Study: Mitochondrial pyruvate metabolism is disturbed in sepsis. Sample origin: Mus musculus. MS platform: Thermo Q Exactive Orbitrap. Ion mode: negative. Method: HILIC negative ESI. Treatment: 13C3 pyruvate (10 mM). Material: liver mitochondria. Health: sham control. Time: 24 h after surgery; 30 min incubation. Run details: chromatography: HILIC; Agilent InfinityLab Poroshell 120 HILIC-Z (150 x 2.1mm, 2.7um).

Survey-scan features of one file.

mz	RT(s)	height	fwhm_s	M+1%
213.037	579	8.4e5	42	-
307.074	579	6.2e5	20	-
300.047	580	1.4e6	21	-
171.986	580	7.5e5	34	-
98.025	580	5.4e5	285	-
237.870	580	5.1e5	52	-
144.066	580	1.6e6	83	-
240.870	580	8.6e5	45	-
161.894	580	5.4e5	55	-
244.093	581	4.9e5	12	-
90.019	581	1.5e7	7	-
197.006	581	7.3e5	36	-
214.181	581	6.8e5	36	-
172.957	582	1.2e6	48	-
202.903	582	4.8e5	51	-
99.926	583	2.2e6	63	-
432.046	583	7.1e5	33	-
171.030	584	1.0e6	62	-
89.015	584	6.6e5	7	-
131.035	584	3.2e6	138	-
204.903	584	6.6e5	56	-
130.944	585	8.6e6	13	-
100.933	585	5.7e6	62	-
94.981	585	5.2e6	21	-
288.119	585	3.2e6	14	-
131.944	585	1.1e6	56	-
101.934	585	6.8e5	62	-
169.050	585	4.6e5	110	-
117.019	585	2.6e6	69	-
116.921	585	2.3e6	63	-
132.923	585	1.9e6	63	-
161.913	585	1.3e6	38	-
108.996	585	1.2e6	16	-
142.051	585	7.6e5	64	-
160.061	585	5.9e5	66	-
192.988	586	2.0e6	12	-
142.047	586	6.5e5	10	-
304.032	587	2.4e6	16	-
265.118	587	1.4e6	43	-
220.982	587	6.2e5	13	-
99.009	588	1.7e6	65	-
188.962	588	4.7e5	13	-
147.057	589	1.5e6	17	-
147.977	589	7.4e5	10	-
137.024	589	5.8e5	232	-
117.919	589	5.7e5	48	-
105.038	589	4.8e6	13	-
103.031	589	2.7e6	14	-
151.070	589	2.2e6	17	-
170.042	589	5.7e5	11	-
173.052	590	8.3e5	7	-
200.016	591	4.0e6	9	4
149.064	591	1.7e6	16	-
216.047	591	1.5e6	9	-
150.067	591	1.3e6	17	-
254.024	591	7.2e5	10	-
377.226	591	5.7e5	10	-
209.977	591	1.3e6	44	-
188.017	591	6.2e5	38	-
172.022	592	1.0e7	11	-
223.992	592	3.0e6	9	-
186.006	592	2.0e6	11	-
265.979	592	1.6e6	12	-
285.028	592	8.7e5	9	-
352.206	592	6.9e5	11	-
432.133	592	2.2e6	12	15
187.995	593	1.4e6	38	-
267.975	593	6.2e5	12	-
130.051	593	5.7e5	147	-
266.977	593	1.0e6	11	-
349.231	593	7.3e5	10	-
205.959	593	5.1e5	12	-
365.153	594	6.4e5	13	19
298.979	594	5.0e5	15	-
316.033	595	2.0e6	11	-
297.982	595	9.1e5	14	-
202.011	595	2.7e6	11	-
265.138	595	7.2e5	14	-
296.984	596	1.2e6	14	-
364.241	596	6.1e5	18	-
205.030	596	5.9e5	51	-
89.015	596	1.2e7	6	-
380.236	596	6.5e6	20	15
432.268	596	5.9e5	15	21
327.988	597	1.0e6	23	-
219.000	597	7.5e5	50	-
329.984	597	4.7e5	19	-
133.050	602	2.3e6	3	-
212.074	604	5.6e6	5	-
145.050	605	2.3e6	97	-
115.040	605	2.8e6	6	-
328.986	605	1.2e6	34	-
212.074	608	5.9e6	9	-
122.045	608	5.0e6	11	-
161.045	608	3.9e6	10	-
131.035	608	2.6e6	5	-
133.050	608	2.3e6	5	-
199.055	609	1.0e7	10	-
119.035	609	4.4e6	3	-
89.770	611	5.1e5	4	-
221.037	611	1.3e6	12	-
169.062	611	8.7e5	172	-
180.041	611	4.7e5	22	-
181.045	613	8.5e6	15	-
217.065	613	4.8e6	10	-
398.247	613	9.3e5	25	-
122.045	614	5.5e6	3	-
231.081	614	2.0e6	27	-
179.056	615	1.2e6	10	-
107.026	615	8.7e5	27	-
259.021	615	7.2e5	17	-
198.052	615	6.4e5	21	-
305.016	616	1.1e6	15	-
273.037	616	7.5e5	17	-
221.969	616	7.1e5	21	-
199.055	616	1.1e7	7	-
217.065	616	5.2e6	9	-
122.045	616	5.0e6	5	-
119.035	616	4.8e6	3	-
161.045	616	3.4e6	3	-
115.040	616	2.4e6	9	-
144.006	616	9.1e5	23	-
239.047	616	7.3e5	15	-
221.037	617	1.2e6	10	-
147.030	617	4.8e5	5	-
252.071	618	5.6e5	34	-
207.954	618	4.6e5	18	-
181.045	619	8.0e6	3	-
199.055	620	1.0e7	2	-
131.035	620	2.7e6	7	-
212.074	620	6.1e6	7	-
122.025	620	3.5e6	7	-
189.944	620	1.2e6	31	-
270.081	620	8.3e5	35	-
89.770	620	4.9e5	9	-
184.007	620	4.8e5	74	-
91.024	621	1.0e6	4	-
662.101	621	9.2e5	12	25
199.055	622	9.2e6	7	-
92.023	622	8.3e6	13	-
122.045	622	5.1e6	11	-
161.045	622	3.5e6	7	-
115.040	622	2.5e6	6	-
89.997	622	6.7e5	3	-
119.035	623	4.9e6	9	-
145.050	623	2.2e6	14	-
90.027	623	1.4e6	3	-
89.771	623	4.7e5	12	-
90.041	623	1.3e6	3	-
90.135	623	7.1e5	9	-
404.103	623	5.1e5	84	-
138.067	624	1.3e7	8	-
90.027	627	1.1e6	5	-
212.074	627	5.1e6	2	-
90.011	627	7.2e5	6	-
89.997	628	1.0e6	3	-
161.045	628	3.5e6	4	-
146.966	628	1.6e6	18	-
137.064	628	8.9e5	15	-
340.116	631	7.1e5	13	-
119.035	634	4.9e6	9	-
202.023	635	2.2e6	51	-
277.121	635	7.5e5	13	-
90.041	635	6.8e5	7	-
368.147	635	1.1e6	11	-
116.928	636	9.8e6	15	-
265.138	637	1.0e6	22	-
316.033	637	2.0e6	13	-
116.928	638	1.5e7	2	-
432.134	638	1.7e6	18	-
113.024	639	2.3e6	37	-
249.144	639	5.4e5	23	-
103.040	639	1.6e7	12	-
115.921	639	1.5e7	4	-
229.011	639	2.3e6	24	6
285.029	639	7.7e5	14	-
265.980	639	7.2e5	18	-
352.206	639	5.7e5	18	-
89.015	640	7.8e6	9	-
349.231	640	5.5e5	18	-
349.158	640	5.0e5	21	-
266.977	640	4.6e5	18	-
186.006	640	1.8e6	18	-
147.030	640	4.9e5	4	-
172.022	641	1.1e7	16	2
89.024	641	4.2e6	30	-
103.040	642	1.5e7	3	-
188.017	642	4.9e5	31	-
141.017	642	1.5e7	7	-
174.996	643	3.1e6	55	-
170.042	643	5.2e5	21	-
216.047	643	1.5e6	24	-
200.016	644	5.7e6	30	4
99.009	644	1.7e6	3	-
161.894	644	4.6e5	136	-
78.959	646	1.1e6	61	-
254.024	646	7.1e5	30	-
204.087	647	7.9e6	38	-
96.970	647	5.2e6	87	-
234.975	648	2.8e6	53	-
